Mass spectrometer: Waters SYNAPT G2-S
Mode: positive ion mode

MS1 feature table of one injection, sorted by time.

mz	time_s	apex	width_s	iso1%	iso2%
234.220	585	2.6e2	20	-	-
114.965	585	2.3e2	32	-	-
267.157	585	1.6e2	16	-	-
471.232	585	1.1e2	10	-	-
88.007	585	8.3e1	7	-	-
218.149	586	3.5e2	9	-	-
109.094	586	2.8e2	9	-	-
338.348	586	1.2e2	12	-	-
214.914	587	4.0e2	11	-	-
249.145	587	2.7e2	5	-	-
297.132	587	2.3e2	12	-	-
158.091	587	2.2e2	36	-	-
143.954	587	2.2e2	28	-	-
271.151	587	2.1e2	23	-	-
229.068	587	1.8e2	10	-	-
92.960	587	1.8e2	39	-	-
265.141	587	1.7e2	5	-	-
223.128	587	1.4e2	15	-	-
77.031	587	1.1e2	15	-	-
253.140	588	3.1e2	12	-	-
95.079	588	2.4e2	23	-	-
79.989	588	1.2e2	16	-	-
297.219	588	4.2e2	7	-	-
347.188	588	2.4e2	10	-	-
163.109	588	2.2e2	11	-	-
309.205	588	1.3e2	20	-	-
343.193	590	3.1e2	6	-	-
351.260	590	2.7e2	13	-	-
133.095	590	2.7e2	33	-	-
457.281	590	2.1e2	13	-	-
153.122	590	1.8e2	13	-	-
236.169	590	1.6e2	15	-	-
337.199	590	1.4e2	14	-	-
163.034	590	1.3e2	12	-	-
144.977	591	3.5e2	11	-	-
171.144	591	3.0e2	24	-	-
195.909	591	3.0e2	26	-	-
159.112	591	2.5e2	21	-	-
145.096	591	2.2e2	5	-	-
261.184	591	2.2e2	8	-	-
141.064	591	1.8e2	8	-	-
343.176	593	3.7e2	10	-	-
172.129	593	3.2e2	12	-	-
173.127	593	2.7e2	14	-	-
247.168	593	2.5e2	9	-	-
429.248	593	2.4e2	41	-	-
338.344	593	2.2e2	11	-	-
121.095	593	2.2e2	20	-	-
126.954	593	2.1e2	23	-	-
91.048	593	1.9e2	17	-	-
93.063	593	1.3e2	15	-	-
170.092	596	2.9e2	14	-	-
191.936	596	2.7e2	12	-	-
100.503	596	2.6e2	33	-	-
267.194	596	2.2e2	7	-	-
281.174	596	2.0e2	11	-	-
274.171	596	1.8e2	22	-	-
177.086	596	1.6e2	13	-	-
189.159	596	1.6e2	12	-	-
179.060	596	1.5e2	17	-	-
277.140	597	2.7e2	15	-	-
657.333	597	1.8e2	13	-	-
350.264	598	3.3e2	5	-	-
281.169	598	2.4e2	7	-	-
81.063	598	1.9e2	21	-	-
140.063	598	1.6e2	18	-	-
165.122	598	1.3e2	11	-	-
291.194	598	1.2e2	7	-	-
233.075	599	4.2e2	33	-	-
315.216	599	2.8e2	4	-	-
209.110	599	2.7e2	16	-	-
195.134	599	2.6e2	33	-	-
181.928	599	2.3e2	13	-	-
192.142	599	2.1e2	14	-	-
172.972	599	1.5e2	23	-	-
453.219	599	1.2e2	7	-	-
203.103	599	1.2e2	11	-	-
149.128	599	1.1e2	7	-	-
135.111	600	2.2e2	20	-	-
309.170	600	2.2e2	21	-	-
147.111	600	2.2e2	43	-	-
197.913	600	1.7e2	9	-	-
137.127	600	1.4e2	7	-	-
405.167	600	2.0e2	3	-	-
185.110	600	2.0e2	27	-	-
195.117	600	1.2e2	6	-	-
326.217	601	3.2e2	6	-	-
343.214	601	2.2e2	6	-	-
125.957	601	1.5e2	13	-	-
174.123	601	1.4e2	6	-	-
233.078	601	3.5e2	5	-	-
345.205	601	3.5e2	6	-	-
174.144	601	3.4e2	20	-	-
361.181	601	3.0e2	4	-	-
207.171	601	1.4e2	17	-	-
619.333	602	3.3e2	10	-	-
99.962	602	3.2e2	15	-	-
221.149	602	2.9e2	4	-	-
249.146	602	2.8e2	14	-	-
236.165	602	2.7e2	15	-	-
197.125	602	2.7e2	28	-	-
512.426	602	2.7e2	17	-	-
341.198	602	2.5e2	6	-	-
213.109	602	2.1e2	9	-	-
123.111	602	2.0e2	9	-	-
312.328	602	1.5e2	10	-	-
441.307	602	1.1e2	8	-	-
558.438	603	3.4e2	7	-	-
571.271	603	3.3e2	5	-	-
297.167	603	3.1e2	9	-	-
163.143	603	3.0e2	8	-	-
119.079	603	2.6e2	26	-	-
191.101	603	2.4e2	5	-	-
138.098	603	1.8e2	9	-	-
343.191	603	1.6e2	8	-	-
302.080	604	2.4e2	16	-	-
295.192	604	1.9e2	8	-	-
279.154	604	1.8e2	8	-	-
495.215	604	1.4e2	10	-	-
138.966	604	1.3e2	29	-	-
264.081	606	4.4e2	6	-	-
291.156	606	3.8e2	8	-	-
287.161	606	3.1e2	9	-	-
133.094	606	2.2e2	12	-	-
429.255	606	2.2e2	14	-	-
149.054	606	2.0e2	22	-	-
130.059	606	1.8e2	10	-	-
466.311	606	1.7e2	14	-	-
349.180	606	1.4e2	12	-	-
237.146	608	4.2e2	7	-	-
250.178	608	3.8e2	12	-	-
87.997	608	3.0e2	9	-	-
92.960	608	2.9e2	7	-	-
189.160	608	2.9e2	10	-	-
217.119	608	2.4e2	10	-	-
243.882	608	2.4e2	35	-	-
267.157	608	1.6e2	9	-	-
175.108	608	1.5e2	7	-	-
190.928	609	2.2e2	13	-	-
302.271	609	1.7e2	4	-	-
480.290	609	1.3e2	14	-	-
116.968	609	1.3e2	9	-	-
91.022	609	1.2e2	13	-	-
253.138	609	2.5e2	4	-	-
271.264	609	2.5e2	8	-	-
556.456	609	2.5e2	22	-	-
257.132	609	2.1e2	8	-	-
275.161	609	1.7e2	10	-	-
327.183	609	9.4e1	7	-	-
259.130	610	3.3e2	9	-	-
177.086	610	1.8e2	8	-	-
124.958	611	4.2e2	12	-	-
315.159	611	2.8e2	8	-	-
297.219	611	1.6e2	4	-	-
361.183	611	1.5e2	5	-	-
88.995	611	1.4e2	14	-	-
89.933	611	1.3e2	7	-	-
284.238	611	3.2e2	13	-	-
165.985	611	2.6e2	9	-	-
216.124	611	2.1e2	3	-	-
261.130	611	1.8e2	4	-	-
81.063	611	1.6e2	3	-	-
381.255	611	1.2e2	6	-	-
213.106	612	3.3e2	2	-	-
397.274	612	2.7e2	7	-	-
279.156	612	2.7e2	3	-	-
197.912	612	2.6e2	9	-	-
440.221	612	2.2e2	4	-	-
343.210	612	2.1e2	5	-	-
243.084	612	1.8e2	2	-	-
133.059	612	3.1e2	4	-	-
323.184	612	2.5e2	21	-	-
145.095	612	2.4e2	3	-	-
265.179	612	2.2e2	8	-	-
268.262	612	2.1e2	3	-	-
179.138	612	1.9e2	9	-	-
107.079	612	1.8e2	28	-	-
175.143	612	1.7e2	12	-	-
127.973	612	1.5e2	8	-	-
233.149	613	2.6e2	7	-	-
91.047	613	1.9e2	10	-	-
137.091	613	1.5e2	12	-	-
395.210	613	1.2e2	6	-	-
251.161	613	1.8e2	4	-	-
359.186	613	1.3e2	4	-	-
126.955	614	2.6e2	10	-	-
265.175	614	2.2e2	10	-	-
194.114	614	4.3e2	5	-	-
171.144	614	4.2e2	2	-	-
311.149	614	4.1e2	5	-	-
437.271	614	3.3e2	7	-	-
209.149	614	2.6e2	4	-	-
257.135	614	2.2e2	8	-	-
374.195	614	2.2e2	5	-	-
146.976	614	2.2e2	10	-	-
281.175	614	2.1e2	5	-	-
237.143	614	1.9e2	7	-	-
235.128	614	1.8e2	6	-	-
190.931	614	1.5e2	6	-	-
163.143	614	1.5e2	4	-	-
